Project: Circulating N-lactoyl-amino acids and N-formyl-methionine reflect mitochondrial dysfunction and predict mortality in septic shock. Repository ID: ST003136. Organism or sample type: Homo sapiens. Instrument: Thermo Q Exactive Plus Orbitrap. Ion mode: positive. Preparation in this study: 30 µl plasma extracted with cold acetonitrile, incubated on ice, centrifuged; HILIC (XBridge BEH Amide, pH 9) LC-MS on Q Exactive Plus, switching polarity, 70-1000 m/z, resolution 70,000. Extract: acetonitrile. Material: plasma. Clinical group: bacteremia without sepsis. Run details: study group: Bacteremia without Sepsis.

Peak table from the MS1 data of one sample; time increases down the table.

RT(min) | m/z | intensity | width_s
4.25 | 136.062 | 4.5e4 | 24
4.25 | 142.061 | 4.4e4 | 5
4.25 | 138.066 | 4.2e4 | 46
4.25 | 100.039 | 3.9e4 | 23
4.25 | 217.107 | 3.7e4 | 23
4.25 | 145.061 | 3.4e4 | 23
4.27 | 335.110 | 7.5e5 | 5
4.27 | 204.123 | 6.3e5 | 6
4.27 | 146.118 | 4.8e5 | 7
4.27 | 80.050 | 4.3e5 | 66
4.27 | 279.144 | 1.5e5 | 4
4.27 | 248.043 | 1.5e5 | 7
4.27 | 366.187 | 1.5e5 | 5
4.27 | 340.177 | 1.3e5 | 6
4.27 | 212.089 | 1.3e5 | 5
4.27 | 328.197 | 8.0e4 | 5
4.27 | 159.076 | 7.4e4 | 8
4.27 | 231.170 | 6.8e4 | 17
4.27 | 147.149 | 6.7e4 | 8
4.27 | 75.031 | 6.6e4 | 5
4.27 | 395.195 | 5.7e4 | 26
4.27 | 177.112 | 5.0e4 | 7
4.27 | 126.066 | 4.6e4 | 7
4.27 | 480.187 | 4.5e4 | 8
4.27 | 224.095 | 4.2e4 | 23
4.27 | 82.053 | 4.0e4 | 72
4.27 | 443.225 | 3.4e4 | 5
4.29 | 115.087 | 9.8e5 | 6
4.29 | 187.058 | 9.7e5 | 6
4.29 | 342.212 | 9.1e5 | 6
4.29 | 355.207 | 7.6e5 | 6
4.29 | 273.048 | 6.2e5 | 6
4.29 | 176.029 | 5.4e5 | 5
4.29 | 137.069 | 3.3e5 | 6
4.29 | 173.092 | 1.9e5 | 6
4.29 | 132.066 | 1.9e5 | 5
4.29 | 90.055 | 1.3e5 | 7
4.29 | 448.196 | 1.0e5 | 7
4.29 | 251.149 | 9.4e4 | 5
4.29 | 289.070 | 9.0e4 | 14
4.29 | 217.068 | 8.5e4 | 7
4.29 | 103.050 | 7.9e4 | 10
4.29 | 93.065 | 6.8e4 | 6
4.29 | 286.115 | 6.5e4 | 7
4.29 | 301.118 | 6.2e4 | 11
4.29 | 478.197 | 5.7e4 | 17
4.31 | 283.033 | 3.8e5 | 7
4.31 | 192.102 | 2.2e5 | 6
4.31 | 286.060 | 7.6e4 | 7
4.31 | 97.040 | 6.4e4 | 58
4.31 | 174.112 | 5.2e4 | 10
4.31 | 565.262 | 5.2e4 | 5
4.31 | 70.065 | 4.0e4 | 20
4.33 | 582.127 | 8.6e5 | 5
4.33 | 291.084 | 7.8e5 | 5
4.33 | 235.118 | 6.6e5 | 5
4.33 | 396.043 | 5.6e5 | 6
4.33 | 598.088 | 5.6e5 | 5
4.33 | 207.123 | 5.4e5 | 5
4.33 | 245.077 | 4.1e5 | 6
4.33 | 103.039 | 3.5e5 | 13
4.33 | 289.041 | 3.4e5 | 7
4.33 | 561.073 | 3.4e5 | 6
4.33 | 391.117 | 3.1e5 | 4
4.33 | 604.108 | 3.1e5 | 5
4.33 | 396.072 | 2.5e5 | 4
4.33 | 133.086 | 2.3e5 | 6
4.33 | 384.223 | 2.2e5 | 5
4.33 | 374.035 | 2.0e5 | 6
4.33 | 198.058 | 1.5e5 | 5
4.33 | 464.191 | 1.4e5 | 6
4.33 | 203.116 | 1.4e5 | 10
4.33 | 344.116 | 1.3e5 | 6
4.33 | 230.139 | 1.2e5 | 7
4.33 | 284.170 | 1.2e5 | 5
4.33 | 209.056 | 1.2e5 | 5
4.33 | 620.069 | 1.1e5 | 5
4.33 | 402.112 | 1.0e5 | 6
4.33 | 390.009 | 9.1e4 | 5
4.33 | 609.057 | 7.6e4 | 6
4.33 | 131.070 | 7.4e4 | 6
4.33 | 654.007 | 7.3e4 | 7
4.33 | 432.144 | 7.3e4 | 6
4.33 | 577.047 | 6.8e4 | 5
4.33 | 164.074 | 6.6e4 | 5
4.33 | 352.053 | 6.0e4 | 5
4.33 | 184.133 | 5.9e4 | 8
4.33 | 424.094 | 5.2e4 | 5
4.33 | 588.091 | 4.9e4 | 5
4.33 | 172.133 | 4.9e4 | 7
4.33 | 626.090 | 4.7e4 | 10
4.33 | 147.065 | 4.6e4 | 7
4.33 | 200.092 | 4.5e4 | 11
4.35 | 242.068 | 1.2e6 | 6
4.35 | 519.088 | 6.3e5 | 6
4.35 | 344.137 | 5.9e5 | 7
4.35 | 200.997 | 4.0e5 | 55
4.35 | 263.139 | 2.2e5 | 5
4.35 | 96.081 | 1.8e5 | 5
4.35 | 349.093 | 1.5e5 | 7
4.35 | 224.101 | 1.4e5 | 9
4.35 | 473.064 | 1.2e5 | 6
4.35 | 126.012 | 1.2e5 | 6
4.35 | 309.100 | 1.1e5 | 7
4.35 | 200.140 | 1.0e5 | 6
4.35 | 324.058 | 1.0e5 | 5
4.35 | 159.970 | 9.7e4 | 24
4.35 | 709.119 | 9.1e4 | 5
4.35 | 125.004 | 8.8e4 | 5
4.35 | 210.021 | 8.5e4 | 6
4.35 | 147.047 | 7.7e4 | 5
4.35 | 561.592 | 7.2e4 | 5
4.35 | 618.385 | 6.4e4 | 6
4.35 | 202.994 | 6.1e4 | 24
4.35 | 111.117 | 5.8e4 | 7
4.35 | 546.254 | 5.2e4 | 6
4.35 | 195.121 | 4.5e4 | 18
4.35 | 327.008 | 4.2e4 | 21
4.37 | 244.064 | 2.9e5 | 5
4.37 | 258.074 | 2.3e5 | 7
4.37 | 289.060 | 1.1e5 | 5
4.37 | 268.079 | 1.1e5 | 4
4.37 | 606.348 | 1.1e5 | 7
4.37 | 329.211 | 4.5e4 | 5
4.37 | 215.064 | 4.4e4 | 5
4.37 | 638.354 | 4.4e4 | 7
4.39 | 163.096 | 8.4e5 | 5
4.39 | 267.155 | 5.6e5 | 5
4.39 | 191.091 | 4.6e5 | 5
4.39 | 247.058 | 2.3e5 | 4
4.39 | 268.090 | 2.1e5 | 6
4.39 | 413.017 | 1.6e5 | 6
4.39 | 87.044 | 1.4e5 | 7
4.39 | 159.113 | 1.3e5 | 9
4.39 | 304.161 | 1.1e5 | 5
4.39 | 371.075 | 1.1e5 | 9
4.39 | 632.400 | 8.1e4 | 5
4.39 | 434.999 | 7.5e4 | 5
4.39 | 605.286 | 6.1e4 | 5
4.39 | 637.355 | 5.9e4 | 5
4.39 | 234.087 | 5.3e4 | 11
4.39 | 71.060 | 5.2e4 | 22
4.39 | 682.379 | 5.1e4 | 7
4.39 | 615.373 | 4.8e4 | 5
4.39 | 174.124 | 3.7e4 | 7
4.39 | 175.985 | 3.7e4 | 16
4.39 | 110.060 | 3.4e4 | 16
4.41 | 221.092 | 8.9e5 | 7
4.41 | 100.076 | 6.9e5 | 6
4.41 | 165.014 | 2.8e5 | 9
4.41 | 160.097 | 2.4e5 | 6
4.41 | 274.165 | 1.6e5 | 6
4.41 | 228.995 | 1.5e5 | 10
4.41 | 340.196 | 1.3e5 | 5
4.41 | 134.118 | 9.5e4 | 47
4.41 | 277.089 | 8.5e4 | 5
4.41 | 237.087 | 8.4e4 | 7
4.41 | 284.064 | 6.8e4 | 7
4.41 | 243.134 | 6.7e4 | 9
4.41 | 223.169 | 6.5e4 | 9
4.43 | 88.076 | 4.4e5 | 79
4.43 | 132.106 | 2.6e5 | 6
4.43 | 243.074 | 2.2e5 | 6
4.43 | 220.108 | 2.0e5 | 31
4.43 | 222.121 | 1.1e5 | 6
4.43 | 198.076 | 1.0e5 | 4
4.43 | 292.174 | 6.9e4 | 6
4.43 | 265.056 | 6.6e4 | 6
4.43 | 319.165 | 6.6e4 | 6
4.43 | 197.078 | 5.0e4 | 7
4.43 | 382.071 | 4.5e4 | 5
4.43 | 188.128 | 3.9e4 | 9
4.43 | 126.066 | 3.4e4 | 11
4.45 | 205.155 | 1.2e6 | 7
4.45 | 199.064 | 1.1e6 | 6
4.45 | 176.066 | 5.5e5 | 6
4.45 | 337.176 | 3.7e5 | 6
4.45 | 152.069 | 2.5e5 | 7
4.45 | 237.019 | 2.3e5 | 5
4.45 | 159.149 | 2.0e5 | 11
4.45 | 174.050 | 1.6e5 | 5
4.45 | 72.081 | 1.4e5 | 9
4.45 | 275.123 | 1.4e5 | 6
4.45 | 156.065 | 1.2e5 | 6
4.45 | 297.106 | 1.2e5 | 5
4.45 | 218.093 | 1.0e5 | 11
4.45 | 158.081 | 1.0e5 | 10
4.45 | 131.083 | 9.9e4 | 5
4.45 | 215.103 | 9.7e4 | 6
4.45 | 217.068 | 8.8e4 | 7
4.45 | 127.050 | 7.7e4 | 7
4.45 | 234.024 | 7.0e4 | 5
4.45 | 309.156 | 6.6e4 | 6
4.45 | 353.192 | 5.9e4 | 7
4.45 | 604.333 | 4.7e4 | 5
4.45 | 98.096 | 4.6e4 | 10
4.45 | 82.065 | 4.5e4 | 7
4.45 | 175.087 | 4.5e4 | 7
4.45 | 128.933 | 3.8e4 | 10
4.47 | 102.091 | 3.3e5 | 45
4.47 | 172.097 | 2.9e5 | 6
4.47 | 144.982 | 2.3e5 | 36
4.47 | 99.067 | 9.3e4 | 13
4.47 | 98.071 | 9.0e4 | 23
4.47 | 107.967 | 8.5e4 | 11
4.47 | 228.178 | 8.4e4 | 5
4.47 | 139.988 | 7.7e4 | 25
4.47 | 137.071 | 5.2e4 | 22
4.47 | 470.095 | 3.5e4 | 6
4.47 | 258.068 | 3.5e4 | 5
4.49 | 192.123 | 1.2e6 | 6
4.49 | 204.087 | 7.8e5 | 11
4.49 | 128.954 | 5.7e5 | 9
4.49 | 206.040 | 2.8e5 | 5
4.49 | 492.143 | 2.7e5 | 9
4.49 | 138.055 | 2.4e5 | 10
4.49 | 75.055 | 2.3e5 | 77
4.49 | 129.102 | 2.2e5 | 7
4.49 | 199.058 | 1.3e5 | 4
4.49 | 144.928 | 1.2e5 | 9
4.49 | 146.980 | 1.0e5 | 32
4.49 | 120.066 | 9.0e4 | 5
4.49 | 186.112 | 7.3e4 | 5
4.49 | 592.369 | 6.5e4 | 5
4.49 | 151.084 | 4.8e4 | 5
4.49 | 98.060 | 4.7e4 | 11
4.49 | 185.128 | 4.2e4 | 24
4.49 | 302.038 | 4.1e4 | 6
4.51 | 184.058 | 4.9e5 | 5
4.51 | 162.076 | 4.4e5 | 6
4.51 | 538.149 | 3.1e5 | 9
4.51 | 186.076 | 3.1e5 | 11
4.51 | 182.102 | 2.1e5 | 5
4.51 | 230.139 | 2.1e5 | 7
4.51 | 192.102 | 1.8e5 | 7
4.51 | 126.055 | 1.3e5 | 13
4.51 | 284.020 | 1.2e5 | 6
4.51 | 465.169 | 9.2e4 | 6
4.51 | 263.041 | 5.2e4 | 5
4.51 | 279.031 | 4.9e4 | 5
4.51 | 147.076 | 4.0e4 | 17
4.51 | 188.049 | 4.0e4 | 5
4.51 | 265.116 | 3.8e4 | 13
4.51 | 223.100 | 3.6e4 | 6
4.51 | 87.046 | 3.6e4 | 11
4.53 | 187.058 | 9.6e5 | 6
4.53 | 260.053 | 9.5e5 | 10
4.53 | 114.055 | 9.4e5 | 6
4.53 | 139.050 | 9.3e5 | 6
4.53 | 132.066 | 5.8e5 | 4
4.53 | 154.047 | 4.9e5 | 5
4.53 | 165.076 | 2.7e5 | 6
4.53 | 225.085 | 2.4e5 | 6
4.53 | 306.002 | 1.9e5 | 5
4.53 | 128.071 | 1.9e5 | 7
4.53 | 87.063 | 1.7e5 | 5
4.53 | 170.118 | 1.1e5 | 7
4.55 | 194.022 | 5.3e5 | 4
4.55 | 246.095 | 4.6e5 | 4
4.55 | 102.055 | 4.6e5 | 7
4.55 | 85.028 | 3.9e5 | 6
4.55 | 148.114 | 3.0e5 | 7
4.55 | 144.066 | 2.1e5 | 11
4.55 | 243.139 | 2.0e5 | 5
4.55 | 157.061 | 2.0e5 | 6
4.55 | 151.058 | 1.8e5 | 5
4.55 | 148.043 | 1.4e5 | 5
4.55 | 204.044 | 1.3e5 | 6
4.55 | 220.151 | 1.3e5 | 5
4.55 | 240.121 | 1.2e5 | 5
4.55 | 87.026 | 1.2e5 | 5
4.55 | 408.099 | 1.1e5 | 4
4.55 | 102.037 | 9.7e4 | 5
4.55 | 283.140 | 9.2e4 | 5
4.55 | 217.118 | 9.0e4 | 5
4.55 | 147.118 | 6.8e4 | 6
4.55 | 206.067 | 5.2e4 | 23
4.55 | 214.089 | 5.0e4 | 19
4.55 | 375.098 | 4.8e4 | 11
4.55 | 130.050 | 4.2e4 | 13
4.57 | 275.068 | 9.7e5 | 4
4.57 | 262.038 | 4.7e5 | 8
4.57 | 222.097 | 4.4e5 | 10
4.57 | 200.128 | 4.3e5 | 5
4.57 | 561.073 | 3.1e5 | 5
4.57 | 457.161 | 1.6e5 | 4
4.57 | 222.155 | 1.4e5 | 5
4.57 | 508.138 | 1.2e5 | 5
4.57 | 195.113 | 1.0e5 | 5
4.57 | 159.065 | 1.0e5 | 5
4.57 | 189.123 | 7.6e4 | 5
4.57 | 200.005 | 6.8e4 | 23
4.57 | 219.136 | 6.2e4 | 5
4.59 | 390.009 | 1.1e6 | 5
4.59 | 433.999 | 5.2e5 | 5
4.59 | 302.196 | 2.9e5 | 5
4.59 | 511.102 | 1.6e5 | 11
4.59 | 392.005 | 1.3e5 | 10
4.59 | 73.076 | 8.1e4 | 22
4.61 | 898.150 | 9.2e5 | 6
4.61 | 258.024 | 5.3e5 | 6
4.61 | 156.022 | 4.2e5 | 6
4.61 | 120.281 | 2.2e5 | 7
4.61 | 85.088 | 2.0e5 | 5
4.61 | 182.025 | 1.2e5 | 5
4.63 | 491.114 | 9.1e5 | 6
4.63 | 224.115 | 8.4e5 | 7
4.63 | 983.239 | 7.3e5 | 7
4.63 | 732.186 | 6.9e5 | 6
4.63 | 125.004 | 6.4e5 | 7
4.63 | 876.168 | 5.5e5 | 5
4.63 | 338.236 | 5.4e5 | 6
4.63 | 324.058 | 5.3e5 | 7
4.63 | 167.027 | 4.6e5 | 6
4.63 | 227.005 | 4.1e5 | 6
4.63 | 624.226 | 3.5e5 | 5
4.63 | 243.065 | 3.2e5 | 6
4.63 | 972.248 | 3.0e5 | 6
4.63 | 352.053 | 2.6e5 | 5
4.63 | 184.528 | 2.5e5 | 7
4.63 | 463.122 | 2.4e5 | 5
4.63 | 183.033 | 2.4e5 | 7
4.63 | 368.048 | 2.2e5 | 6
4.63 | 983.739 | 2.1e5 | 5
4.63 | 241.584 | 1.9e5 | 5
4.63 | 140.999 | 1.9e5 | 6
4.63 | 485.124 | 1.5e5 | 6
4.63 | 620.192 | 1.3e5 | 5
4.63 | 481.483 | 1.2e5 | 8
4.63 | 140.016 | 1.2e5 | 8
4.63 | 107.060 | 7.1e4 | 11
4.63 | 196.004 | 5.5e4 | 14
4.65 | 249.181 | 1.2e6 | 5
4.65 | 273.121 | 1.1e6 | 5
4.65 | 743.176 | 9.5e5 | 8
4.65 | 260.149 | 4.0e5 | 5
4.65 | 271.163 | 2.8e5 | 5
4.65 | 328.139 | 2.8e5 | 5
4.65 | 156.011 | 1.9e5 | 7
4.65 | 700.631 | 1.9e5 | 8
4.65 | 463.806 | 1.2e5 | 7
4.67 | 565.275 | 8.3e5 | 6
4.67 | 309.178 | 7.5e5 | 5
4.67 | 478.207 | 6.1e5 | 7
4.67 | 448.197 | 4.1e5 | 6
4.67 | 621.302 | 3.3e5 | 5
4.67 | 317.207 | 2.1e5 | 5
4.67 | 307.186 | 1.6e5 | 4
4.67 | 525.096 | 1.4e5 | 8
4.67 | 334.159 | 1.4e5 | 8
4.67 | 772.155 | 1.2e5 | 6
4.67 | 182.058 | 1.2e5 | 7
4.67 | 767.348 | 1.2e5 | 10
4.67 | 189.069 | 1.1e5 | 6
4.67 | 711.621 | 8.1e4 | 6
4.67 | 279.159 | 7.3e4 | 19
4.69 | 118.101 | 6.6e5 | 7
4.69 | 503.615 | 6.3e5 | 11
4.69 | 205.155 | 4.7e5 | 7
4.69 | 118.074 | 4.2e5 | 7
4.69 | 440.006 | 4.1e5 | 7
4.69 | 561.073 | 2.7e5 | 5
4.69 | 532.094 | 2.2e5 | 8
4.69 | 920.129 | 1.4e5 | 10
4.71 | 605.624 | 3.9e5 | 5
4.71 | 144.160 | 1.6e5 | 10
4.71 | 686.153 | 1.5e5 | 6
4.73 | 98.096 | 1.2e6 | 5
4.73 | 708.135 | 7.2e5 | 5
4.73 | 252.123 | 2.3e5 | 11
4.73 | 233.063 | 1.6e5 | 6
4.73 | 882.201 | 1.2e5 | 5
4.73 | 350.121 | 9.1e4 | 8
4.73 | 913.154 | 8.0e4 | 5
4.75 | 94.065 | 3.7e5 | 6
4.75 | 228.010 | 2.6e5 | 7
4.75 | 358.113 | 2.4e5 | 6
4.75 | 177.134 | 2.3e5 | 10
4.75 | 419.622 | 1.9e5 | 7
4.75 | 433.031 | 1.9e5 | 5
4.75 | 408.099 | 1.8e5 | 6
4.75 | 386.116 | 1.8e5 | 19
4.75 | 126.066 | 1.7e5 | 5
4.75 | 427.023 | 1.7e5 | 5
4.75 | 257.078 | 1.2e5 | 5
4.75 | 273.052 | 1.1e5 | 5
4.75 | 100.039 | 3.9e4 | 8
4.77 | 134.118 | 1.0e6 | 7
4.77 | 293.057 | 7.7e5 | 6
4.77 | 180.049 | 6.6e5 | 6
4.77 | 416.166 | 5.8e5 | 5
4.77 | 402.077 | 5.4e5 | 6
4.77 | 271.075 | 4.3e5 | 9
4.77 | 80.049 | 4.2e5 | 15
4.77 | 244.079 | 3.9e5 | 8
4.77 | 105.104 | 3.1e5 | 19
4.77 | 307.026 | 2.9e5 | 5
4.77 | 148.114 | 2.5e5 | 6
4.77 | 258.108 | 2.0e5 | 6
4.77 | 166.086 | 2.0e5 | 6
